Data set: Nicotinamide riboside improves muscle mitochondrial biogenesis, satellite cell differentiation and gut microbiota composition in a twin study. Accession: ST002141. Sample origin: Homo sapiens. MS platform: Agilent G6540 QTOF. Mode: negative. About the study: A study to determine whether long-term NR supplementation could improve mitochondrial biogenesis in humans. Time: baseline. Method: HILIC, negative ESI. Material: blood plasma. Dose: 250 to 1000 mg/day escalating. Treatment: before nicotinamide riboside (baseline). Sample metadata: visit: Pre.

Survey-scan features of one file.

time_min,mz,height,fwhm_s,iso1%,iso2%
1.03,180.989,1.5e3,5,-,-
1.03,372.998,1.5e3,6,-,-
1.03,386.992,1.5e3,9,-,-
1.03,400.996,1.4e3,18,-,-
1.03,414.997,1.4e3,13,-,-
1.03,334.997,1.4e3,6,-,-
1.03,565.003,1.3e3,6,-,-
1.03,771.012,1.3e3,4,-,-
1.03,504.999,1.3e3,15,-,-
1.03,588.999,1.3e3,30,-,-
1.03,620.997,1.2e3,21,-,-
1.03,561.000,1.2e3,10,-,-
1.03,482.996,1.2e3,17,-,-
1.03,666.999,1.2e3,19,-,-
1.04,112.986,5.4e4,4,3,-
1.04,178.051,4.2e4,2,-,-
1.04,103.040,1.3e4,3,-,-
1.04,68.996,1.1e4,4,-,-
1.04,276.992,3.0e3,4,-,-
1.04,144.992,3.0e3,5,-,-
1.04,129.056,3.0e3,3,-,-
1.04,244.987,2.6e3,10,-,-
1.04,358.996,2.4e3,7,-,-
1.04,341.001,1.9e3,7,-,-
1.04,384.996,1.8e3,8,-,-
1.04,456.993,1.7e3,7,-,-
1.04,450.995,1.7e3,39,-,-
1.04,455.004,1.7e3,4,-,-
1.04,434.997,1.6e3,3,-,-
1.04,344.985,1.6e3,9,-,-
1.04,368.992,1.6e3,15,-,-
1.04,350.993,1.6e3,35,-,-
1.04,647.007,1.5e3,4,-,-
1.04,366.997,1.4e3,8,-,-
1.04,302.993,1.4e3,6,-,-
1.04,537.000,1.4e3,12,-,-
1.04,354.988,1.4e3,6,-,-
1.04,467.000,1.4e3,18,-,-
1.04,538.992,1.4e3,23,-,-
1.04,531.002,1.4e3,16,-,-
1.04,615.002,1.4e3,16,-,-
1.04,534.998,1.4e3,29,-,-
1.04,480.999,1.4e3,8,-,-
1.04,342.989,1.4e3,8,-,-
1.04,498.999,1.4e3,24,-,-
1.04,645.003,1.3e3,20,-,-
1.04,118.993,1.3e3,4,-,-
1.04,526.998,1.3e3,44,-,-
1.04,284.997,1.3e3,5,-,-
1.04,556.995,1.3e3,15,-,-
1.04,548.999,1.3e3,14,-,-
1.04,402.996,1.3e3,7,-,-
1.04,386.997,1.2e3,10,-,-
1.04,378.995,1.2e3,2,-,-
1.04,529.003,1.2e3,12,-,-
1.04,474.998,1.2e3,16,-,-
1.04,428.994,1.2e3,20,-,-
1.04,600.998,1.2e3,45,-,-
1.05,448.306,3.6e3,4,-,-
1.05,226.989,2.4e3,6,-,-
1.05,259.000,2.1e3,7,-,-
1.05,268.987,1.9e3,37,-,-
1.05,294.985,1.9e3,20,-,-
1.05,376.991,1.8e3,15,-,-
1.05,394.991,1.5e3,10,-,-
1.05,416.999,1.5e3,22,-,-
1.05,262.993,1.4e3,9,-,-
1.05,322.993,1.4e3,6,-,-
1.05,344.990,1.4e3,9,-,-
1.05,250.992,1.4e3,4,-,-
1.05,306.996,1.3e3,9,-,-
1.05,418.995,1.3e3,7,-,-
1.05,654.999,1.3e3,13,-,-
1.05,424.992,1.3e3,34,-,-
1.05,296.995,1.3e3,6,-,-
1.05,576.995,1.2e3,6,-,-
1.05,380.996,1.2e3,24,-,-
1.05,352.996,1.2e3,10,-,-
1.05,520.998,1.2e3,33,-,-
1.05,420.997,1.2e3,31,-,-
1.06,162.983,2.8e3,6,-,-
1.06,606.998,1.2e3,6,-,-
1.07,501.002,1.3e3,4,-,-
1.07,426.989,1.3e3,29,-,-
1.08,382.996,1.4e3,18,-,-
1.09,506.996,1.2e3,32,-,-
1.10,115.040,4.4e3,3,-,-
1.10,338.993,1.4e3,9,-,-
1.12,250.995,1.4e3,3,-,-
1.15,568.360,2.8e3,4,-,-
1.17,566.345,3.8e3,3,31,-
1.18,500.993,1.2e3,6,-,-
1.19,632.318,1.5e3,3,-,-
1.19,373.006,1.3e3,6,-,-
1.20,564.330,4.9e3,4,39,-
1.21,376.987,1.4e3,7,-,-
1.22,540.330,1.2e4,4,26,5
1.22,608.317,2.4e3,4,-,-
1.22,530.302,1.6e3,4,-,-
1.23,612.330,1.8e3,3,-,-
1.24,368.996,1.2e3,4,-,-
1.25,588.331,4.7e3,4,44,-
1.25,332.998,1.3e3,16,-,-
1.26,590.345,2.0e3,4,31,-
1.26,636.349,1.8e3,4,35,-
1.27,568.362,1.4e4,4,30,7
1.29,566.345,1.7e4,4,32,-
1.29,634.332,2.1e3,3,29,-
1.30,1087.693,1.7e3,3,74,94
1.32,632.319,1.5e3,4,-,-
1.33,564.331,1.8e4,4,33,-
1.34,1059.661,3.2e3,4,60,41
1.34,226.995,1.5e3,10,-,-
1.34,584.999,1.2e3,67,-,-
1.35,540.331,4.3e4,4,29,5
1.35,1035.661,6.5e3,3,53,21
1.35,376.991,1.6e3,18,-,-
1.35,294.985,1.6e3,41,-,-
1.35,530.301,1.3e3,8,-,-
1.36,480.308,1.9e3,4,28,-
1.36,1530.996,1.6e3,3,79,-
1.36,368.987,1.3e3,5,-,-
1.37,608.318,3.5e3,5,31,-
1.37,356.993,1.6e3,12,-,-
1.37,452.996,1.3e3,21,-,-
1.38,374.995,1.3e3,6,-,-
1.40,538.316,1.8e3,4,50,-
1.40,454.998,1.3e3,20,-,-
1.40,587.004,1.3e3,23,-,-
1.42,584.357,2.4e3,4,-,-
1.43,418.996,1.4e3,20,-,-
1.43,318.987,1.3e3,18,-,-
1.45,512.298,1.7e3,3,-,-
1.45,306.998,1.2e3,10,-,-
1.47,276.993,1.8e3,6,-,-
1.47,294.988,1.2e3,6,-,-
1.48,332.996,1.2e3,18,-,-
1.49,314.988,1.2e3,9,-,-
1.52,356.997,1.4e3,13,-,-
1.52,554.997,1.3e3,6,-,-
1.55,522.998,1.2e3,82,-,-
1.58,357.056,4.3e3,3,-,-
1.58,243.062,3.1e3,3,-,-
1.58,289.067,2.2e3,2,-,-
1.58,89.025,1.3e3,5,-,-
1.59,333.094,2.2e3,3,-,-
1.59,374.991,1.3e3,17,-,-
1.59,279.037,1.3e3,4,-,-
1.61,344.989,1.3e3,15,-,-
1.64,276.993,1.5e3,22,-,-
1.72,454.997,1.2e3,59,-,-
1.72,436.993,1.2e3,20,-,-
1.74,536.999,1.3e3,38,-,-
1.80,338.991,1.2e3,6,-,-
1.81,524.277,3.6e3,4,20,-
1.81,314.991,1.5e3,17,-,-
1.84,228.038,1.5e3,16,-,-
1.85,500.277,3.1e3,4,29,-
1.86,226.995,1.4e3,31,-,-
1.86,318.987,1.3e3,21,-,-
1.88,185.032,1.5e3,17,-,-
1.91,478.293,1.7e3,5,-,-
1.92,276.993,1.5e3,35,-,-
1.92,472.998,1.3e3,6,-,-
1.96,406.995,1.3e3,50,-,-
1.97,476.278,3.5e3,4,30,-
1.98,263.105,2.0e3,4,-,-
2.02,452.279,1.5e3,4,-,-
2.02,244.988,1.4e3,37,-,-
2.06,344.983,1.3e3,5,-,-
2.09,391.000,1.4e3,21,-,-
2.12,182.031,2.3e3,4,-,-
2.21,356.991,1.2e3,6,-,-
2.31,490.996,1.2e3,31,-,-
2.31,318.984,1.2e3,7,-,-
2.41,400.988,1.5e3,7,-,-
2.41,264.995,1.3e3,7,-,-
2.42,408.993,1.3e3,18,-,-
2.44,374.992,1.3e3,39,-,-
2.47,390.999,1.2e3,24,-,-
2.48,358.995,1.4e3,34,-,-
2.51,209.067,6.6e3,4,-,-
2.51,199.038,2.0e3,5,-,-
2.51,294.986,1.3e3,44,-,-
2.56,344.984,1.2e3,6,-,-
2.62,376.988,1.2e3,10,-,-
2.66,228.037,1.5e3,12,-,-
2.66,244.986,1.2e3,4,-,-
2.68,466.995,1.2e3,8,-,-
2.73,341.001,1.2e3,12,-,-
2.74,368.989,1.3e3,9,-,-
2.75,452.996,1.2e3,30,-,-
2.77,406.995,1.4e3,26,-,-
2.77,456.994,1.3e3,9,-,-
2.84,374.992,1.4e3,18,-,-
2.86,264.992,2.0e3,77,-,-
2.89,376.990,1.4e3,9,-,-
2.93,390.999,1.3e3,28,-,-
3.00,356.995,1.5e3,17,-,-
3.01,376.987,1.3e3,10,-,-
